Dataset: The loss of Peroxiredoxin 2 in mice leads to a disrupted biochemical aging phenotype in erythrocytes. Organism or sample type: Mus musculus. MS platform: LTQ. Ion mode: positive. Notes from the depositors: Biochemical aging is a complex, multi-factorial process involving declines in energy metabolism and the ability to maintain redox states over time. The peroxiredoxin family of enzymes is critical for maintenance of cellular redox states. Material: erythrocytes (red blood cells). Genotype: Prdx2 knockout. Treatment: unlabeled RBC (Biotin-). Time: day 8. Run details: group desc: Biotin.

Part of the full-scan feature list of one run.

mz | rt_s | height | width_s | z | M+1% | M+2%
347.2 | 335 | 3.4e4 | 3 | - | - | -
104.2 | 335 | 1.3e4 | 4 | - | - | -
626.9 | 335 | 9.1e3 | 4 | - | - | -
138.2 | 335 | 8.4e3 | 2 | - | - | -
475.3 | 335 | 8.2e3 | 2 | - | - | -
556.2 | 336 | 3.5e4 | 2 | 1 | 51 | -
685.9 | 336 | 2.8e4 | 2 | - | - | -
696.8 | 336 | 2.6e4 | 2 | - | - | -
409.3 | 336 | 2.3e4 | 7 | - | - | -
123.1 | 336 | 1.3e4 | 11 | - | - | -
799.4 | 336 | 1.1e4 | 3 | - | - | -
691.2 | 336 | 1.1e4 | 4 | - | - | -
127.2 | 336 | 9.4e3 | 10 | - | - | -
566.5 | 336 | 8.4e3 | 3 | - | - | -
733.7 | 336 | 6.2e4 | 4 | - | - | -
410.5 | 336 | 2.0e4 | 3 | - | - | -
131.2 | 336 | 1.8e4 | 7 | - | - | -
215.1 | 336 | 1.4e4 | 4 | - | - | -
235.2 | 336 | 1.2e4 | 8 | - | - | -
128.4 | 336 | 1.0e4 | 4 | - | - | -
412.0 | 337 | 3.9e4 | 2 | - | - | -
336.8 | 337 | 2.7e4 | 2 | - | - | -
797.6 | 337 | 1.7e4 | 2 | - | - | -
903.5 | 337 | 1.1e4 | 1 | - | - | -
911.5 | 337 | 9.7e3 | 3 | - | - | -
677.7 | 337 | 8.0e3 | 2 | - | - | -
730.8 | 337 | 4.9e4 | 3 | - | - | -
658.2 | 337 | 2.4e4 | 2 | - | - | -
820.8 | 337 | 1.8e4 | 3 | - | - | -
715.4 | 337 | 1.6e4 | 5 | - | - | -
718.2 | 337 | 1.6e4 | 4 | - | - | -
487.9 | 337 | 1.1e4 | 3 | - | - | -
739.2 | 337 | 1.0e4 | 2 | - | - | -
405.1 | 337 | 2.9e4 | 3 | - | - | -
722.3 | 337 | 2.7e4 | 5 | - | - | -
490.3 | 337 | 2.3e4 | 7 | - | - | -
787.4 | 337 | 2.0e4 | 3 | - | - | -
714.9 | 337 | 1.5e4 | 2 | - | - | -
548.5 | 337 | 1.2e4 | 4 | - | - | -
134.2 | 337 | 1.0e4 | 3 | - | - | -
517.3 | 337 | 9.4e3 | 2 | - | - | -
892.0 | 338 | 6.5e4 | 3 | - | - | -
724.5 | 338 | 4.3e4 | 3 | - | - | -
890.7 | 338 | 3.5e4 | 2 | - | - | -
542.1 | 338 | 2.8e4 | 3 | - | - | -
404.3 | 338 | 2.8e4 | 5 | - | - | -
740.5 | 338 | 2.3e4 | 4 | - | - | -
963.4 | 338 | 2.0e4 | 4 | - | - | -
512.2 | 338 | 4.9e4 | 2 | - | - | -
497.4 | 338 | 4.4e4 | 2 | - | - | -
895.9 | 338 | 4.2e4 | 2 | - | - | -
477.3 | 338 | 3.5e4 | 3 | - | - | -
510.3 | 338 | 2.8e4 | 2 | - | - | -
913.4 | 338 | 2.7e4 | 3 | 1 | 91 | -
850.4 | 338 | 2.1e4 | 5 | - | - | -
567.8 | 338 | 1.9e4 | 2 | - | - | -
709.7 | 338 | 1.6e4 | 5 | - | - | -
570.5 | 338 | 1.3e4 | 2 | - | - | -
775.3 | 338 | 1.2e4 | 6 | - | - | -
610.3 | 338 | 1.1e4 | 2 | - | - | -
588.4 | 338 | 1.1e4 | 4 | - | - | -
676.2 | 338 | 1.0e4 | 3 | - | - | -
569.5 | 338 | 9.1e3 | 4 | - | - | -
438.4 | 339 | 5.6e4 | 3 | - | - | -
526.4 | 339 | 2.5e4 | 2 | - | - | -
743.9 | 339 | 2.4e4 | 4 | - | - | -
434.1 | 339 | 2.3e4 | 7 | - | - | -
539.5 | 339 | 1.7e4 | 4 | - | - | -
532.5 | 339 | 1.6e4 | 4 | - | - | -
536.3 | 339 | 1.2e4 | 3 | - | - | -
509.4 | 339 | 1.0e4 | 4 | - | - | -
482.2 | 339 | 4.4e4 | 3 | - | - | -
256.3 | 339 | 3.1e4 | 4 | - | - | -
468.1 | 339 | 2.2e4 | 2 | - | - | -
175.0 | 339 | 2.2e4 | 5 | - | - | -
554.5 | 339 | 1.6e4 | 4 | - | - | -
821.4 | 339 | 1.4e4 | 9 | - | - | -
163.2 | 339 | 1.3e4 | 8 | - | - | -
547.7 | 339 | 1.1e4 | 5 | - | - | -
609.4 | 339 | 1.1e4 | 4 | - | - | -
581.7 | 339 | 1.1e4 | 3 | - | - | -
711.0 | 339 | 1.0e4 | 5 | - | - | -
540.1 | 339 | 7.6e3 | 4 | - | - | -
546.2 | 339 | 7.3e3 | 4 | - | - | -
770.5 | 339 | 6.0e4 | 4 | 1 | 71 | -
755.6 | 339 | 4.0e4 | 6 | - | - | -
165.0 | 339 | 3.9e4 | 3 | - | - | -
737.6 | 339 | 3.1e4 | 3 | 1 | 39 | -
337.3 | 339 | 3.0e4 | 4 | - | - | -
350.3 | 339 | 3.0e4 | 2 | - | - | -
363.3 | 339 | 2.8e4 | 4 | - | - | -
187.1 | 339 | 2.0e4 | 8 | - | - | -
365.4 | 339 | 1.9e4 | 5 | - | - | -
849.4 | 339 | 1.9e4 | 4 | - | - | -
229.1 | 339 | 1.8e4 | 2 | - | - | -
681.4 | 339 | 1.8e4 | 6 | - | - | -
650.1 | 339 | 1.8e4 | 2 | - | - | -
501.0 | 339 | 1.7e4 | 2 | - | - | -
547.4 | 339 | 1.6e4 | 4 | - | - | -
862.5 | 339 | 1.5e4 | 4 | - | - | -
215.2 | 339 | 1.4e4 | 4 | - | - | -
555.4 | 339 | 1.2e4 | 4 | - | - | -
604.1 | 339 | 1.2e4 | 4 | - | - | -
291.2 | 339 | 9.6e3 | 5 | - | - | -
745.9 | 339 | 9.3e3 | 5 | - | - | -
143.1 | 339 | 8.9e3 | 12 | - | - | -
612.4 | 339 | 7.7e3 | 4 | - | - | -
449.8 | 340 | 4.5e4 | 3 | - | - | -
818.5 | 340 | 3.7e4 | 2 | 1 | 48 | -
313.2 | 340 | 3.6e4 | 3 | - | - | -
306.3 | 340 | 3.5e4 | 3 | - | - | -
697.5 | 340 | 3.4e4 | 2 | - | - | -
698.4 | 340 | 3.1e4 | 2 | - | - | -
210.2 | 340 | 3.0e4 | 31 | - | - | -
854.2 | 340 | 2.5e4 | 3 | - | - | -
817.4 | 340 | 2.5e4 | 7 | - | - | -
308.2 | 340 | 2.2e4 | 3 | - | - | -
409.1 | 340 | 2.2e4 | 10 | - | - | -
410.8 | 340 | 2.0e4 | 3 | - | - | -
349.4 | 340 | 1.9e4 | 3 | - | - | -
341.3 | 340 | 1.8e4 | 6 | - | - | -
327.4 | 340 | 1.8e4 | 6 | - | - | -
334.2 | 340 | 1.7e4 | 2 | - | - | -
840.3 | 340 | 1.6e4 | 2 | - | - | -
695.6 | 340 | 1.6e4 | 3 | - | - | -
523.5 | 340 | 1.6e4 | 3 | - | - | -
274.2 | 340 | 1.5e4 | 4 | - | - | -
748.5 | 340 | 1.5e4 | 3 | - | - | -
317.3 | 340 | 1.5e4 | 4 | - | - | -
549.5 | 340 | 1.3e4 | 4 | - | - | -
225.2 | 340 | 1.3e4 | 4 | - | - | -
749.4 | 340 | 1.2e4 | 7 | - | - | -
971.1 | 340 | 1.2e4 | 4 | - | - | -
741.4 | 340 | 1.1e4 | 4 | - | - | -
214.2 | 340 | 1.0e4 | 8 | - | - | -
662.1 | 340 | 9.4e3 | 4 | - | - | -
200.2 | 340 | 4.8e4 | 4 | - | - | -
678.5 | 340 | 4.2e4 | 2 | - | - | -
679.5 | 340 | 3.3e4 | 3 | 1 | 56 | -
889.7 | 340 | 3.1e4 | 2 | - | - | -
700.3 | 340 | 2.8e4 | 2 | - | - | -
768.6 | 340 | 2.8e4 | 5 | - | - | -
699.2 | 340 | 2.7e4 | 3 | - | - | -
876.5 | 340 | 2.7e4 | 5 | 1 | 72 | -
376.1 | 340 | 2.2e4 | 2 | - | - | -
415.9 | 340 | 2.2e4 | 4 | - | - | -
372.2 | 340 | 2.1e4 | 6 | - | - | -
774.4 | 340 | 2.1e4 | 2 | - | - | -
652.2 | 340 | 2.0e4 | 4 | - | - | -
378.3 | 340 | 1.8e4 | 3 | - | - | -
388.3 | 340 | 1.8e4 | 3 | - | - | -
425.4 | 340 | 1.6e4 | 7 | - | - | -
287.3 | 340 | 1.5e4 | 9 | - | - | -
494.2 | 340 | 1.5e4 | 4 | - | - | -
904.4 | 340 | 1.4e4 | 4 | - | - | -
855.6 | 340 | 1.4e4 | 6 | - | - | -
557.6 | 340 | 1.4e4 | 3 | - | - | -
886.4 | 340 | 1.4e4 | 7 | - | - | -
340.5 | 340 | 1.4e4 | 5 | - | - | -
478.8 | 340 | 1.3e4 | 4 | - | - | -
719.5 | 340 | 1.3e4 | 6 | - | - | -
264.1 | 340 | 1.3e4 | 2 | - | - | -
674.5 | 340 | 1.3e4 | 4 | - | - | -
716.4 | 340 | 1.2e4 | 4 | - | - | -
233.3 | 340 | 1.2e4 | 8 | - | - | -
289.2 | 340 | 1.2e4 | 14 | - | - | -
521.6 | 340 | 1.2e4 | 2 | - | - | -
276.1 | 340 | 1.1e4 | 4 | - | - | -
248.1 | 340 | 1.1e4 | 2 | - | - | -
825.6 | 340 | 1.1e4 | 2 | - | - | -
261.3 | 340 | 1.0e4 | 2 | - | - | -
608.4 | 340 | 9.9e3 | 2 | - | - | -
658.6 | 340 | 9.5e3 | 3 | - | - | -
446.4 | 340 | 8.5e3 | 3 | - | - | -
616.2 | 340 | 8.3e3 | 3 | - | - | -
711.8 | 340 | 7.9e3 | 4 | - | - | -
436.0 | 341 | 4.9e4 | 4 | - | - | -
392.1 | 341 | 4.8e4 | 4 | - | - | -
434.4 | 341 | 3.4e4 | 7 | - | - | -
282.3 | 341 | 3.2e4 | 4 | - | - | -
890.2 | 341 | 3.0e4 | 10 | - | - | -
421.3 | 341 | 2.9e4 | 2 | - | - | -
492.1 | 341 | 2.7e4 | 2 | - | - | -
510.0 | 341 | 2.5e4 | 2 | - | - | -
558.3 | 341 | 2.3e4 | 2 | - | - | -
912.1 | 341 | 2.1e4 | 1 | - | - | -
460.2 | 341 | 2.0e4 | 5 | - | - | -
499.5 | 341 | 1.9e4 | 4 | - | - | -
860.2 | 341 | 1.7e4 | 2 | - | - | -
452.0 | 341 | 1.6e4 | 3 | - | - | -
191.2 | 341 | 1.5e4 | 2 | - | - | -
491.6 | 341 | 1.5e4 | 3 | - | - | -
851.2 | 341 | 1.4e4 | 5 | - | - | -
466.2 | 341 | 1.3e4 | 3 | - | - | -
296.1 | 341 | 1.2e4 | 7 | - | - | -
602.4 | 341 | 1.0e4 | 4 | - | - | -
503.7 | 341 | 9.6e3 | 3 | - | - | -
489.8 | 341 | 2.9e4 | 4 | - | - | -
357.3 | 341 | 2.2e4 | 4 | - | - | -
750.5 | 341 | 1.2e4 | 6 | - | - | -
660.5 | 341 | 1.1e4 | 4 | - | - | -
971.6 | 341 | 1.0e4 | 7 | - | - | -
772.6 | 341 | 3.7e4 | 4 | - | - | -
298.3 | 341 | 1.6e4 | 4 | - | - | -
929.5 | 341 | 1.5e4 | 4 | - | - | -
909.7 | 341 | 8.2e3 | 4 | - | - | -
508.5 | 342 | 1.9e4 | 3 | - | - | -
463.7 | 342 | 1.4e4 | 4 | - | - | -
676.4 | 342 | 1.1e4 | 3 | - | - | -
863.5 | 342 | 1.1e4 | 4 | - | - | -
889.4 | 342 | 9.8e3 | 4 | - | - | -
448.2 | 342 | 9.7e3 | 13 | - | - | -
513.5 | 342 | 9.2e3 | 4 | - | - | -
267.4 | 342 | 9.0e3 | 3 | - | - | -
757.5 | 342 | 4.1e4 | 8 | - | - | -
816.4 | 342 | 3.2e4 | 8 | - | - | -
854.5 | 342 | 2.2e4 | 4 | - | - | -
837.5 | 342 | 2.0e4 | 6 | - | - | -
690.4 | 342 | 1.3e4 | 4 | - | - | -
309.3 | 342 | 1.1e4 | 9 | - | - | -
451.4 | 342 | 8.1e3 | 3 | - | - | -
453.2 | 343 | 5.7e4 | 2 | - | - | -
751.5 | 343 | 1.9e4 | 4 | - | - | -
822.5 | 343 | 1.6e4 | 5 | - | - | -
493.1 | 343 | 1.2e4 | 4 | - | - | -
628.4 | 343 | 9.0e3 | 6 | - | - | -
820.5 | 343 | 2.6e4 | 8 | - | - | -
814.4 | 343 | 1.7e4 | 7 | - | - | -
702.5 | 343 | 1.4e4 | 7 | - | - | -
916.4 | 343 | 1.0e4 | 2 | - | - | -
798.3 | 343 | 4.1e4 | 4 | 1 | 40 | -
801.4 | 343 | 3.2e4 | 3 | - | - | -
679.9 | 343 | 2.1e4 | 2 | - | - | -
633.5 | 343 | 2.0e4 | 3 | - | - | -
886.0 | 343 | 1.7e4 | 6 | - | - | -
862.4 | 343 | 1.2e4 | 6 | - | - | -
433.1 | 343 | 1.2e4 | 4 | - | - | -
701.6 | 343 | 1.2e4 | 3 | - | - | -
730.4 | 343 | 1.2e4 | 4 | - | - | -
892.0 | 343 | 9.1e3 | 3 | - | - | -
578.4 | 343 | 8.1e3 | 3 | - | - | -
384.2 | 344 | 5.2e4 | 3 | - | - | -
546.5 | 344 | 4.0e4 | 2 | - | - | -
802.1 | 344 | 3.1e4 | 4 | - | - | -
310.4 | 344 | 3.0e4 | 2 | - | - | -
406.3 | 344 | 2.5e4 | 6 | - | - | -
836.0 | 344 | 2.1e4 | 4 | - | - | -
859.6 | 344 | 2.0e4 | 4 | - | - | -
779.6 | 344 | 1.7e4 | 12 | - | - | -
589.9 | 344 | 1.7e4 | 3 | - | - | -
864.7 | 344 | 1.7e4 | 2 | - | - | -
848.4 | 344 | 1.7e4 | 4 | - | - | -
424.3 | 344 | 1.4e4 | 4 | - | - | -
800.4 | 344 | 1.4e4 | 7 | - | - | -
591.5 | 344 | 1.2e4 | 9 | - | - | -
930.4 | 344 | 9.5e3 | 3 | - | - | -
965.6 | 344 | 9.2e3 | 2 | - | - | -
455.3 | 344 | 8.6e3 | 6 | - | - | -
910.1 | 344 | 8.3e3 | 6 | - | - | -
742.8 | 344 | 7.4e3 | 3 | - | - | -
524.4 | 344 | 5.2e4 | 2 | 1 | 41 | -
553.4 | 344 | 3.4e4 | 2 | 1 | 44 | 12
415.4 | 344 | 2.6e4 | 2 | - | - | -
421.2 | 344 | 2.5e4 | 2 | - | - | -
540.3 | 344 | 2.3e4 | 3 | 1 | 25 | -
843.3 | 344 | 1.5e4 | 2 | - | - | -
536.0 | 344 | 1.0e4 | 2 | - | - | -
493.3 | 344 | 9.4e3 | 4 | - | - | -
936.0 | 344 | 8.2e3 | 3 | - | - | -
413.3 | 345 | 4.0e4 | 8 | - | - | -
795.5 | 345 | 3.6e4 | 4 | 1 | 47 | -
501.5 | 345 | 3.1e4 | 2 | - | - | -
780.6 | 345 | 2.3e4 | 7 | - | - | -
796.1 | 345 | 2.2e4 | 4 | - | - | -
400.3 | 345 | 1.9e4 | 4 | - | - | -
530.3 | 345 | 1.8e4 | 3 | - | - | -
663.6 | 345 | 1.2e4 | 3 | - | - | -
265.2 | 345 | 9.5e3 | 6 | - | - | -
435.2 | 345 | 4.4e4 | 8 | - | - | -
368.2 | 345 | 3.6e4 | 2 | - | - | -
477.9 | 345 | 3.0e4 | 2 | - | - | -
367.4 | 345 | 3.0e4 | 4 | - | - | -
452.3 | 345 | 2.8e4 | 2 | - | - | -
496.3 | 345 | 2.4e4 | 2 | - | - | -
410.4 | 345 | 2.0e4 | 3 | - | - | -
338.0 | 345 | 1.7e4 | 4 | - | - | -
416.3 | 345 | 1.5e4 | 5 | - | - | -
236.1 | 345 | 1.3e4 | 5 | - | - | -
819.4 | 345 | 1.3e4 | 4 | - | - | -
241.2 | 345 | 1.2e4 | 2 | - | - | -
826.9 | 345 | 1.1e4 | 5 | - | - | -
248.2 | 345 | 1.0e4 | 2 | - | - | -
438.5 | 345 | 9.3e3 | 2 | - | - | -
500.3 | 345 | 9.1e3 | 3 | - | - | -
222.1 | 345 | 8.7e3 | 9 | - | - | -
360.3 | 346 | 5.9e4 | 9 | - | - | -
344.1 | 346 | 3.5e4 | 6 | - | - | -
369.3 | 346 | 2.1e4 | 6 | - | - | -
427.2 | 346 | 1.9e4 | 2 | - | - | -
365.3 | 346 | 1.8e4 | 3 | - | - | -
338.2 | 346 | 1.8e4 | 5 | - | - | -
298.2 | 346 | 1.4e4 | 11 | - | - | -
193.1 | 346 | 1.2e4 | 3 | - | - | -
680.3 | 346 | 1.0e4 | 2 | - | - | -
551.6 | 346 | 9.6e3 | 6 | - | - | -
293.2 | 346 | 8.3e3 | 3 | - | - | -
704.4 | 346 | 8.2e3 | 4 | - | - | -
529.3 | 346 | 8.1e3 | 4 | - | - | -
500.8 | 346 | 7.8e3 | 4 | - | - | -
568.4 | 346 | 7.8e3 | 3 | - | - | -
507.6 | 346 | 7.4e3 | 5 | - | - | -
408.4 | 346 | 3.8e4 | 2 | - | - | -
411.7 | 346 | 3.7e4 | 4 | - | - | -
390.4 | 346 | 3.1e4 | 4 | - | - | -
386.2 | 346 | 2.8e4 | 4 | - | - | -
129.2 | 346 | 2.7e4 | 8 | - | - | -
831.0 | 346 | 2.6e4 | 4 | - | - | -
304.2 | 346 | 1.8e4 | 4 | - | - | -
889.8 | 346 | 1.8e4 | 3 | - | - | -
290.2 | 346 | 1.3e4 | 10 | - | - | -
748.3 | 346 | 9.5e3 | 2 | - | - | -
598.3 | 346 | 8.9e3 | 5 | - | - | -
861.2 | 346 | 8.8e3 | 3 | - | - | -
343.8 | 346 | 5.7e4 | 2 | 1 | 32 | -
825.3 | 346 | 2.9e4 | 4 | - | - | -
320.2 | 346 | 2.7e4 | 2 | - | - | -
842.6 | 346 | 2.1e4 | 4 | - | - | -
364.2 | 346 | 2.0e4 | 2 | - | - | -
445.4 | 346 | 1.7e4 | 4 | - | - | -
296.4 | 346 | 1.3e4 | 5 | - | - | -
267.3 | 346 | 1.1e4 | 4 | - | - | -
556.3 | 346 | 1.1e4 | 3 | - | - | -
319.3 | 346 | 8.4e3 | 5 | - | - | -
439.4 | 347 | 6.6e4 | 2 | - | - | -
482.1 | 347 | 3.3e4 | 3 | - | - | -
824.6 | 347 | 3.1e4 | 4 | - | - | -
321.4 | 347 | 1.5e4 | 4 | - | - | -
160.3 | 347 | 2.0e4 | 4 | - | - | -
567.9 | 347 | 1.3e4 | 3 | - | - | -
584.8 | 347 | 1.2e4 | 5 | - | - | -
526.1 | 348 | 3.5e4 | 2 | 1 | 25 | -
854.6 | 348 | 1.9e4 | 5 | - | - | -
170.2 | 348 | 1.2e4 | 8 | - | - | -
828.3 | 348 | 1.1e4 | 2 | - | - | -
369.7 | 348 | 4.7e4 | 3 | - | - | -
824.3 | 348 | 3.0e4 | 4 | - | - | -
807.5 | 348 | 2.9e4 | 4 | - | - | -
467.3 | 348 | 2.8e4 | 3 | - | - | -
248.1 | 348 | 1.2e4 | 3 | - | - | -
532.3 | 348 | 1.1e4 | 3 | - | - | -
219.2 | 348 | 9.7e3 | 10 | - | - | -
305.3 | 348 | 9.3e3 | 12 | - | - | -
191.1 | 348 | 9.0e3 | 10 | - | - | -
585.3 | 348 | 3.1e4 | 6 | 1 | 52 | -
468.2 | 348 | 1.7e4 | 3 | - | - | -
226.2 | 348 | 1.4e4 | 11 | - | - | -
132.2 | 348 | 8.3e3 | 20 | - | - | -
432.8 | 348 | 8.2e3 | 2 | - | - | -
823.5 | 348 | 8.2e3 | 6 | - | - | -
200.9 | 349 | 5.6e4 | 15 | - | - | -
867.4 | 349 | 3.9e4 | 3 | - | - | -
871.1 | 349 | 2.4e4 | 4 | 1 | 85 | -
347.2 | 349 | 1.3e4 | 6 | - | - | -
696.2 | 349 | 9.8e3 | 2 | - | - | -
863.6 | 349 | 8.4e3 | 3 | - | - | -
584.2 | 349 | 2.6e4 | 5 | - | - | -
829.6 | 349 | 2.3e4 | 6 | - | - | -
838.5 | 349 | 2.2e4 | 8 | - | - | -
844.5 | 349 | 1.3e4 | 6 | - | - | -
880.3 | 349 | 1.2e4 | 3 | - | - | -
539.3 | 349 | 9.5e3 | 5 | - | - | -
853.6 | 350 | 3.5e4 | 4 | - | - | -
470.3 | 350 | 1.9e4 | 2 | - | - | -
827.9 | 350 | 1.3e4 | 3 | - | - | -
663.5 | 350 | 9.6e3 | 5 | - | - | -
819.2 | 350 | 8.4e3 | 4 | - | - | -
514.4 | 350 | 7.4e3 | 4 | - | - | -
672.1 | 350 | 2.7e4 | 5 | - | - | -
861.4 | 350 | 1.3e4 | 6 | - | - | -
366.3 | 350 | 1.1e4 | 9 | - | - | -
597.6 | 350 | 1.1e4 | 1 | - | - | -
912.1 | 350 | 1.1e4 | 2 | - | - | -
192.2 | 350 | 1.0e4 | 11 | - | - | -
556.3 | 350 | 8.7e3 | 6 | - | - | -
292.2 | 350 | 8.6e3 | 8 | - | - | -
897.8 | 350 | 4.1e4 | 3 | 1 | 43 | -
604.5 | 350 | 3.4e4 | 3 | 1 | 39 | -
245.2 | 350 | 2.0e4 | 4 | - | - | -
642.5 | 350 | 1.9e4 | 2 | - | - | -
240.2 | 350 | 1.8e4 | 6 | - | - | -
381.3 | 350 | 1.7e4 | 3 | - | - | -
538.3 | 350 | 1.6e4 | 5 | - | - | -
677.3 | 350 | 1.2e4 | 2 | - | - | -
438.1 | 350 | 1.0e4 | 8 | - | - | -
543.5 | 350 | 9.3e3 | 3 | - | - | -
645.6 | 351 | 3.0e4 | 2 | 1 | 33 | -
900.3 | 351 | 2.8e4 | 4 | 1 | 49 | -
882.4 | 351 | 2.5e4 | 3 | - | - | -
114.2 | 351 | 2.3e4 | 7 | - | - | -
598.5 | 351 | 2.2e4 | 2 | - | - | -
